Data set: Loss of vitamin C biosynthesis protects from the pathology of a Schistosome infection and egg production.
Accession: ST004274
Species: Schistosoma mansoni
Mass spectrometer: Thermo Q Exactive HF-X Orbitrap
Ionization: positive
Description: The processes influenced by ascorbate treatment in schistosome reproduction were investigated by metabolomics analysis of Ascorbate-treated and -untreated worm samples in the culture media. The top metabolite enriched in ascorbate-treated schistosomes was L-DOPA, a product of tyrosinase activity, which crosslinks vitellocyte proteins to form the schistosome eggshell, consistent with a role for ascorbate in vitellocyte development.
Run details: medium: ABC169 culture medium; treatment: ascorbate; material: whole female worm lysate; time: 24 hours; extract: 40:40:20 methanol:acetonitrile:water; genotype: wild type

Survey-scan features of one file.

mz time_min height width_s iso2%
204.097 7.16 2.7e5 7 -
136.021 7.16 1.6e5 23 -
104.113 7.18 1.3e6 6 -
104.099 7.18 9.9e5 9 -
120.080 7.18 2.3e5 5 -
247.139 7.18 2.2e5 11 -
447.115 7.18 1.5e5 29 -
103.828 7.20 5.2e5 9 -
104.387 7.20 4.7e5 9 -
106.113 7.20 3.6e5 8 -
103.236 7.20 2.8e5 11 -
86.060 7.26 1.3e6 13 -
247.128 7.26 6.0e5 22 -
258.032 7.30 2.2e6 7 -
258.097 7.30 7.8e5 12 -
338.050 7.30 4.0e5 6 -
595.151 7.30 3.6e5 9 -
229.117 7.30 3.4e5 19 -
194.117 7.30 2.7e5 7 -
162.112 7.30 2.1e5 10 -
134.081 7.30 1.8e5 8 -
270.148 7.30 1.8e5 20 -
258.185 7.31 2.5e6 14 -
258.123 7.31 1.6e6 12 -
491.178 7.31 1.0e6 9 -
526.195 7.31 7.9e5 8 -
384.065 7.31 3.0e5 22 -
70.022 7.31 2.2e5 12 -
221.018 7.33 2.7e6 11 -
371.100 7.33 6.3e5 56 -
507.152 7.33 4.3e5 11 -
575.129 7.33 3.1e5 8 -
261.566 7.33 2.8e5 15 -
84.064 7.33 2.3e5 18 -
127.086 7.33 1.9e5 11 -
104.109 7.35 1.2e6 11 -
260.171 7.35 1.2e6 12 -
257.022 7.35 5.8e5 11 -
259.205 7.35 5.8e5 11 -
344.090 7.35 4.9e5 10 -
